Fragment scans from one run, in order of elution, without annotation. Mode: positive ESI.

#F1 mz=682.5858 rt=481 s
115.070=287
133.086=262
157.093=262
182.119=287
193.198=275
319.008=275
337.105=500
365.133=575
383.347=262
405.952=325
529.273=649
665.521=999
666.526=625
667.515=337

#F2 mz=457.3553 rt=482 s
95.083=804
109.103=536
139.110=902
141.125=609
149.136=560
175.013=974
199.142=731
239.182=585
249.229=609
262.199=634
289.116=658
311.298=609
397.325=877
455.185=999

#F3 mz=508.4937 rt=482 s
133.101=83
149.111=55
151.160=55
162.099=62
177.111=152
226.212=92
285.293=62
427.340=999
428.341=370
429.345=57
451.353=67
463.398=223
464.405=62
485.811=69

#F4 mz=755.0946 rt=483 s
115.112=74
117.091=36
173.154=111
175.133=31
231.198=33
233.175=40
397.328=35
545.371=36
743.561=49
751.573=478
752.076=999
752.577=521
753.079=216
753.573=68

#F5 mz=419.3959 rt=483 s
111.116=90
127.148=55
133.087=497
141.161=81
151.097=184
152.102=66
155.188=55
156.180=55
177.112=294
195.123=999
196.126=112
225.257=103
313.313=99
375.351=101

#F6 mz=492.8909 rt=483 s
115.111=301
173.154=390
175.135=223
214.154=407
231.193=299
243.175=444
269.719=289
481.870=633
482.373=691
482.871=388
484.349=999
484.851=773
490.383=475
490.888=341

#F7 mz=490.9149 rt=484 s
115.113=457
117.091=252
173.154=551
214.154=433
231.197=313
243.174=260
269.720=251
272.199=200
298.740=204
481.872=999
482.374=709
482.874=218
484.350=695
484.851=244

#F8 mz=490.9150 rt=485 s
115.112=287
173.153=590
214.157=146
231.195=326
243.177=242
269.719=181
272.196=108
298.738=155
301.217=121
481.871=822
482.372=611
482.875=223
484.350=999
484.851=420

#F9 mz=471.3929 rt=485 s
99.081=124
108.087=102
115.113=260
117.091=999
119.089=107
173.151=423
174.159=102
175.132=555
215.130=124
233.176=500
261.202=120
291.217=128
337.116=102
425.339=145

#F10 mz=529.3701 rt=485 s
124.993=82
127.150=82
133.086=175
141.089=79
145.123=100
177.114=106
239.149=196
299.292=113
449.384=999
450.386=312
451.385=124
495.343=82
503.830=82
529.377=103

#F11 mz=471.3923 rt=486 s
108.090=168
115.075=128
117.091=999
157.118=134
171.066=134
173.155=139
175.132=563
176.135=209
178.151=139
188.127=134
233.176=540
291.216=168
292.214=139
469.412=134

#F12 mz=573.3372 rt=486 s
142.940=221
178.090=139
239.092=183
306.176=145
317.243=202
395.245=139
425.322=171
449.385=164
453.357=247
454.346=139
469.349=228
494.441=999
495.441=373
537.506=152

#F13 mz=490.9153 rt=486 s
115.111=256
117.092=118
173.154=452
214.154=133
231.195=176
233.173=130
243.174=182
272.196=132
298.742=149
481.872=999
482.373=506
482.875=208
484.348=628
484.852=336

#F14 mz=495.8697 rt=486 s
115.111=177
117.091=120
173.153=278
185.132=125
214.154=254
243.176=254
272.198=180
484.351=549
484.850=418
485.351=180
492.864=801
493.363=999
493.865=234
494.358=190

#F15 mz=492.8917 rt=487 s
115.112=451
173.154=701
214.156=339
231.194=231
243.175=341
272.196=223
301.217=170
481.872=796
482.373=500
482.877=170
484.349=999
484.849=475
490.382=291
490.886=246

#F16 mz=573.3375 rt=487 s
136.118=237
142.939=722
283.177=237
287.240=237
365.130=237
405.298=316
425.326=425
449.383=297
470.353=247
493.406=237
494.443=999
495.440=504
570.060=287
571.390=415

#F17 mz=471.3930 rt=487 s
108.087=141
115.078=270
115.112=323
117.091=999
173.117=188
173.153=253
175.132=564
189.129=147
191.177=141
206.132=147
233.177=634
292.218=194
305.254=153
469.313=194

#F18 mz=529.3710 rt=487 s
133.084=122
159.015=85
177.111=159
188.099=92
193.120=85
221.133=125
239.148=354
299.297=262
343.325=88
422.289=96
449.383=999
450.387=402
451.391=118
503.241=88

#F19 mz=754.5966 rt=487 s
115.113=84
173.153=150
175.134=36
231.197=58
743.060=50
743.563=95
744.056=33
751.573=836
752.077=999
752.578=500
753.079=181

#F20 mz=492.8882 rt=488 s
115.111=368
117.091=193
173.154=749
214.157=378
231.194=275
243.176=258
269.718=297
301.221=234
481.873=999
482.375=568
482.877=338
484.350=814
484.848=562
490.388=378

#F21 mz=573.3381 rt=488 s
142.939=596
150.054=250
157.121=259
283.174=317
299.296=298
406.249=240
449.386=375
493.349=259
493.414=567
494.437=999
495.444=413
509.994=250
570.399=413
571.389=356

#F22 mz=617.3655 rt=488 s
142.938=445
239.089=490
272.999=236
405.292=318
449.311=345
494.444=245
497.386=999
513.376=363
514.380=282
537.376=245
537.421=245
538.467=672
539.477=354
615.448=318

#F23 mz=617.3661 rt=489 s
142.939=496
195.058=277
283.259=248
287.148=263
337.107=233
493.353=241
494.456=248
497.385=583
498.385=255
513.378=372
514.378=299
538.469=999
539.472=343
615.437=416

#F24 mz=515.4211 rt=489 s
106.045=490
107.970=529
123.043=999
141.068=411
162.907=431
177.091=686
189.123=411
231.121=372
232.137=411
285.195=431
341.301=372
492.876=411
496.405=470
498.391=450

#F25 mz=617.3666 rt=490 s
142.939=331
193.041=221
195.059=232
237.067=203
243.123=180
381.299=180
405.288=186
449.322=203
497.382=708
498.379=168
513.377=441
538.466=999
539.463=221
615.428=261

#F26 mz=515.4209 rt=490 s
105.034=298
177.092=999
193.783=350
211.100=311
211.253=337
258.136=324
306.697=337
339.218=454
365.125=350
388.694=324
398.343=337
401.343=311
480.366=389
513.351=701

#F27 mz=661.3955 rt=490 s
142.938=278
195.062=353
237.068=240
265.100=323
287.146=300
497.385=270
537.366=248
541.408=999
542.415=368
557.397=300
581.456=270
582.492=368
616.454=248
659.465=428

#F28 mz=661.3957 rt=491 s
142.939=353
239.087=220
538.462=161
541.409=999
542.411=262
557.397=147
581.403=182
581.458=154
582.496=286
616.447=164
650.965=168
651.478=192
653.444=199
659.475=625

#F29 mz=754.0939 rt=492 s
115.111=56
117.089=64
173.154=198
175.132=51
231.195=55
233.175=47
751.572=999
752.075=822
752.577=387

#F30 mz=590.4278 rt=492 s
133.083=122
171.074=62
177.118=67
283.173=75
299.298=75
335.235=75
493.408=779
494.414=325
495.419=105
510.438=999
511.439=490
512.447=65
515.391=227
588.442=80

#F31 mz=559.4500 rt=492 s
95.085=636
106.076=697
113.061=636
138.122=999
139.115=727
157.118=636
159.135=666
189.161=666
305.153=757
309.279=636
337.110=757
338.106=636
519.167=636
557.345=697

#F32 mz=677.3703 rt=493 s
182.995=44
281.173=46
337.113=81
338.126=55
365.133=86
554.460=58
581.466=166
582.491=250
583.493=104
598.488=999
599.492=340
600.494=92
675.344=46
675.512=62

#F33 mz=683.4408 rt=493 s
559.418=359
560.422=151
582.500=42
583.502=74
599.482=36
600.497=44
603.445=999
604.445=258
605.452=88

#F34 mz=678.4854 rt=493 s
117.089=41
133.085=31
222.142=39
309.193=34
338.106=37
365.135=107
554.462=38
581.463=98
582.489=136
583.499=34
598.488=999
599.492=351
600.499=94
603.443=344

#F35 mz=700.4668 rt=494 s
142.937=37
559.418=53
585.433=116
603.446=999
604.448=220
605.449=71
619.422=72
620.427=38

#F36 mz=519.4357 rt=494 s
115.110=162
117.093=115
173.152=262
177.089=137
298.739=104
299.241=117
311.292=117
327.765=106
505.405=135
510.893=999
511.394=430
511.898=148
513.368=226
513.873=221

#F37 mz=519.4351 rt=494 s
115.112=134
117.090=87
173.154=246
231.196=130
233.175=106
269.719=98
289.236=93
311.297=87
327.764=127
510.891=999
511.395=470
511.895=225
513.371=242
513.875=181

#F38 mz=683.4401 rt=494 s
337.104=50
483.375=44
559.418=150
560.421=54
582.467=33
598.487=51
599.488=60
600.499=66
603.444=999
604.449=332
605.451=82

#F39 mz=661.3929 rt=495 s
142.938=198
221.077=129
239.087=381
243.117=120
287.145=180
405.295=117
541.407=999
542.410=333
557.400=156
560.394=135
581.396=249
581.465=288
582.496=372
583.476=135

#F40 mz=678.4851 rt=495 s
133.085=48
264.273=60
337.108=70
365.135=177
366.134=111
581.462=266
582.466=92
583.491=73
598.489=999
599.491=379
600.488=55
601.495=56
603.446=277
676.459=48

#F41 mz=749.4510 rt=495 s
115.110=201
117.091=176
173.154=673
214.157=266
231.196=461
239.087=214
269.718=201
289.237=390
298.741=195
299.248=178
327.762=210
629.460=999
630.462=220
648.474=214

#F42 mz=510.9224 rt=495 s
115.112=603
173.155=999
214.154=176
231.195=392
233.171=344
269.719=703
289.236=160
298.742=228
327.762=316
328.265=180
453.838=176
462.355=312
464.834=168
465.332=172

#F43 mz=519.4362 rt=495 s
115.112=181
117.092=100
173.153=410
214.154=79
231.196=142
233.174=78
269.719=142
289.237=75
298.741=110
510.893=999
511.394=528
511.894=187
513.369=343
513.870=215

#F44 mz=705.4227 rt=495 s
195.059=81
239.085=139
240.086=64
265.102=82
283.108=64
287.143=82
365.135=91
541.402=85
585.433=999
586.437=416
587.435=100
601.438=85
604.452=168
625.486=105

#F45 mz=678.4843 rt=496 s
182.989=31
221.136=34
299.092=33
337.104=80
343.328=46
365.137=157
581.457=118
582.472=79
583.472=62
598.488=999
599.492=376
600.495=59
603.446=247

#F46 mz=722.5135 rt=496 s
137.135=63
162.988=49
173.119=51
177.118=47
181.149=51
211.025=53
343.859=51
625.487=113
626.518=142
628.535=91
642.513=999
643.519=352
644.534=91
647.471=115

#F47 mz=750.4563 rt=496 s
115.112=231
173.154=611
174.157=131
231.194=204
233.172=163
241.201=135
269.721=204
289.235=134
298.740=213
405.322=163
629.460=999
630.460=375
743.058=229
743.559=135

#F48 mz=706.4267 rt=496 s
142.938=181
239.086=76
243.122=116
287.147=149
299.294=96
327.141=70
365.135=184
405.295=85
541.412=88
585.435=999
586.439=332
587.437=77
625.492=125
626.496=85

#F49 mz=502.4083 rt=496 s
115.076=254
115.111=298
117.091=701
173.153=999
174.159=207
175.133=756
231.196=218
233.173=773
291.212=425
349.260=375
407.301=207
465.341=218
499.394=381
500.397=270

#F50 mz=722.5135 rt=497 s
133.084=53
137.096=53
145.120=63
291.206=61
343.317=61
598.488=78
599.501=73
625.482=262
626.515=124
627.532=109
642.515=999
643.519=510
644.520=141
647.470=221

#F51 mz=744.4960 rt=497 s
115.111=118
173.153=124
175.130=33
214.157=41
231.196=111
233.175=55
269.717=59
289.235=50
629.462=157
647.470=999
648.475=473
649.475=142
663.441=65
742.572=31

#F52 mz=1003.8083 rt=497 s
115.111=358
117.092=191
173.153=999
174.156=187
175.134=119
231.197=513
232.197=104
233.173=126
289.236=302
405.323=139
906.670=324
907.677=282
911.627=321
912.622=137

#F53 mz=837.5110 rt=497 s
371.176=102
629.456=109
630.469=102
705.385=176
717.513=999
718.519=412
719.526=120
735.516=264
736.529=383
737.529=415
749.408=190
750.424=102
751.411=123
835.612=123

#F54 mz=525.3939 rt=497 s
115.111=118
173.154=177
185.132=70
214.155=161
272.196=173
301.717=85
513.369=216
513.872=414
514.374=197
514.874=75
521.882=471
522.384=999
522.887=575
523.391=122

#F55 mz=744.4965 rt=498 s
115.111=77
117.094=34
173.153=120
214.154=51
231.193=43
233.176=71
243.177=40
289.236=75
291.216=38
629.462=157
647.471=999
648.474=416
649.475=78
742.570=58

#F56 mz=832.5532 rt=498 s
177.110=34
717.511=59
731.574=60
732.562=53
733.581=30
735.523=999
736.526=327
737.538=92
749.408=71

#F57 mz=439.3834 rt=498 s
133.101=723
135.099=757
137.133=896
153.055=792
177.123=757
188.148=723
191.180=964
192.140=792
195.130=723
211.153=964
301.219=999
310.172=999
331.189=896
412.234=792

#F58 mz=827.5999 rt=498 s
133.087=37
223.053=37
281.183=39
315.722=42
388.264=39
524.353=40
730.565=999
731.572=455
732.569=88
733.567=50
735.522=749
736.531=55
751.504=53
824.898=44

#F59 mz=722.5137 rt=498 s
109.099=66
244.157=63
263.149=66
308.242=71
329.256=69
337.106=76
366.217=66
625.487=214
626.503=71
627.528=105
642.514=999
643.517=509
644.517=111
647.471=155

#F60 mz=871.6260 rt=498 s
365.134=133
518.297=82
585.432=74
705.386=74
774.593=999
775.595=441
776.601=150
777.605=93
779.549=707
780.546=136
793.429=74
854.552=96
868.661=99
868.907=79

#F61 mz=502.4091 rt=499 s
115.112=600
117.092=585
173.153=999
174.140=198
175.132=645
229.144=276
231.199=261
233.174=656
234.175=272
291.217=391
292.222=332
349.257=377
499.396=410
502.409=224

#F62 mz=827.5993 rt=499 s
115.110=70
117.094=120
121.099=59
133.085=59
167.924=64
233.178=75
713.545=112
730.565=578
731.566=413
732.572=154
735.523=999
735.658=78
736.531=273
817.532=64

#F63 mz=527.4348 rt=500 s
133.084=69
358.771=48
392.746=61
393.750=50
518.886=151
519.393=130
519.894=48
521.361=143
521.864=63
524.361=884
524.458=65
524.862=999
525.364=339
525.863=205

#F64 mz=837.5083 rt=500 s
164.148=210
199.128=201
283.119=252
309.178=201
319.239=235
422.800=193
717.514=999
718.513=730
719.525=235
735.523=487
736.521=672
737.527=277
738.533=285
749.413=252

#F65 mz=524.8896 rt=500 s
115.111=142
173.153=197
185.133=104
214.153=129
243.176=100
272.198=153
513.369=408
513.871=394
514.371=230
518.890=137
519.386=107
521.884=929
522.385=999
522.887=372

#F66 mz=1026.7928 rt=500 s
95.911=106
173.150=106
174.159=111
231.194=106
232.204=128
361.197=111
445.839=102
498.116=111
1021.780=447
1022.775=999
1023.713=203
1023.786=327
1024.717=314
1024.799=146

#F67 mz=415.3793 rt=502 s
142.083=593
147.112=655
196.115=718
203.052=624
221.050=718
241.190=624
269.884=624
272.221=624
330.907=624
335.275=780
345.901=718
379.856=624
400.327=687
413.266=999

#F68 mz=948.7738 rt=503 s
99.113=812
133.085=656
173.155=749
184.890=593
220.061=593
221.130=687
272.202=624
358.267=843
447.158=687
481.943=780
750.652=656
931.704=999
932.717=624
946.705=687

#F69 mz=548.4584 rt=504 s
117.092=135
173.153=265
214.161=130
231.193=195
233.173=125
269.713=195
289.238=149
295.227=130
298.749=135
539.915=999
540.413=553
540.917=432
542.388=163
542.896=404

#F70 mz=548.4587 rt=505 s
115.114=159
117.089=91
173.152=389
175.135=140
231.195=107
243.175=88
298.739=141
309.231=83
539.913=999
540.414=688
540.914=259
541.416=126
542.391=333
542.899=149

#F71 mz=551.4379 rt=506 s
115.111=279
173.154=273
214.156=165
233.173=171
243.174=186
539.912=634
540.413=875
540.915=239
542.391=393
542.893=270
548.425=716
548.931=999
549.428=298
549.929=224

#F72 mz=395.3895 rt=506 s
105.069=392
117.072=490
143.085=402
145.099=402
149.023=392
150.026=313
159.117=402
187.146=421
237.000=245
241.193=245
275.273=480
374.215=245
376.345=382
393.296=999

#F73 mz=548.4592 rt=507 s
115.111=201
117.090=168
173.153=406
231.194=158
233.174=88
243.174=152
269.718=172
289.234=76
298.740=127
539.913=999
540.417=781
540.916=354
542.390=322
542.892=211

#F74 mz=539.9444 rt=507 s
115.111=533
117.089=243
173.153=999
175.133=183
185.136=199
231.197=645
241.197=302
243.175=370
251.185=191
269.720=633
272.196=195
289.239=227
291.218=203
298.740=505

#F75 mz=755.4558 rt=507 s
116.115=63
173.153=133
175.137=56
231.196=89
233.171=70
243.173=66
272.194=99
365.135=999
366.140=219
367.142=74
413.256=59
743.056=66
752.075=64
752.571=73

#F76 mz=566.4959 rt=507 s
147.117=253
173.152=481
176.148=316
177.112=329
233.174=443
299.305=266
313.320=253
318.227=266
367.271=266
463.396=278
549.441=999
550.432=734
562.414=291
563.431=354

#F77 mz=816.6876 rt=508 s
115.116=114
117.089=173
133.091=126
177.114=135
227.202=337
265.163=101
365.141=110
429.240=223
617.197=101
647.891=105
799.614=291
800.608=207
813.620=101
814.624=999

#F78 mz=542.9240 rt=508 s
115.112=304
117.091=303
173.154=999
185.134=301
214.155=228
231.195=439
233.174=312
243.175=366
269.719=242
272.196=237
289.239=239
539.913=846
540.414=992
540.915=447

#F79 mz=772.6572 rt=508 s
117.091=432
156.041=388
227.202=462
233.162=343
245.190=343
265.163=671
341.345=507
386.397=373
441.264=537
544.311=402
553.382=581
667.418=373
755.588=999
756.586=626

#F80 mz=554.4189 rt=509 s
173.153=172
214.155=150
231.196=84
243.175=165
272.697=81
301.720=85
542.392=186
542.892=282
543.392=202
543.894=92
550.902=719
551.407=999
551.908=759
552.409=262

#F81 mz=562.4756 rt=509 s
91.056=338
117.091=588
173.156=661
308.001=367
309.720=353
331.203=367
551.879=470
553.922=588
554.422=661
554.449=367
558.900=632
559.396=867
559.885=690
560.364=999

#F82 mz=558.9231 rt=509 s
173.151=152
231.193=225
232.128=134
233.170=140
249.065=171
280.183=225
280.690=134
299.236=152
309.206=250
473.867=158
550.382=999
551.380=146
553.933=231
554.886=140

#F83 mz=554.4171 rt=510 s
115.111=106
173.153=164
214.155=133
231.195=78
243.175=95
272.198=118
542.391=168
542.892=335
543.394=152
550.905=794
551.406=999
551.907=755
552.409=240
552.908=70

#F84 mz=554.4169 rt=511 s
115.112=74
173.153=128
214.155=106
243.176=114
272.196=86
272.700=53
301.217=78
542.387=169
542.893=203
543.393=136
550.904=632
551.406=999
551.908=514
552.409=219

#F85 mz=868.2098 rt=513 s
115.112=547
117.090=602
119.086=301
173.151=999
231.194=438
232.197=315
233.177=794
243.127=370
262.028=315
406.197=329
659.987=329
786.676=438
859.153=411
866.669=329

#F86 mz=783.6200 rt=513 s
115.112=63
117.091=114
157.124=75
173.154=201
174.156=78
231.195=82
233.178=71
235.177=63
772.085=75
773.571=97
780.592=999
781.096=986
781.597=522
782.099=201

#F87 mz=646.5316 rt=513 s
109.968=500
111.114=437
133.082=458
143.094=520
161.103=541
215.137=583
227.070=479
269.246=707
306.297=604
331.236=458
337.106=999
505.344=458
642.543=666
643.551=750

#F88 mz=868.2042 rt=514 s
115.112=799
117.089=418
146.111=490
173.154=999
174.157=599
175.132=509
233.172=654
291.211=436
297.095=400
327.759=418
445.331=418
786.565=418
799.875=418
857.155=490

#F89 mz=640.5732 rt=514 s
107.046=140
129.090=140
133.086=462
177.114=269
215.149=146
233.175=158
278.078=146
325.210=164
341.342=275
371.228=199
385.368=280
623.509=999
624.518=485
625.504=140

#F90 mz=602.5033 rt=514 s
128.082=769
133.082=769
134.089=999
175.128=884
223.921=923
232.131=961
243.189=923
281.200=884
323.237=999
329.209=807
330.198=961
380.267=961
530.375=846
582.501=884

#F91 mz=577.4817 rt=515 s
115.113=368
117.093=289
133.087=283
173.153=355
231.193=204
272.704=204
298.745=414
405.318=204
539.912=316
568.934=999
569.433=795
569.936=224
571.415=453
571.917=256

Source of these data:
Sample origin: Homo sapiens
Acquired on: maXis
Preparation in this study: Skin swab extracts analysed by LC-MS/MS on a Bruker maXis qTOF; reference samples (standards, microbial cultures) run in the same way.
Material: skin swab
Study: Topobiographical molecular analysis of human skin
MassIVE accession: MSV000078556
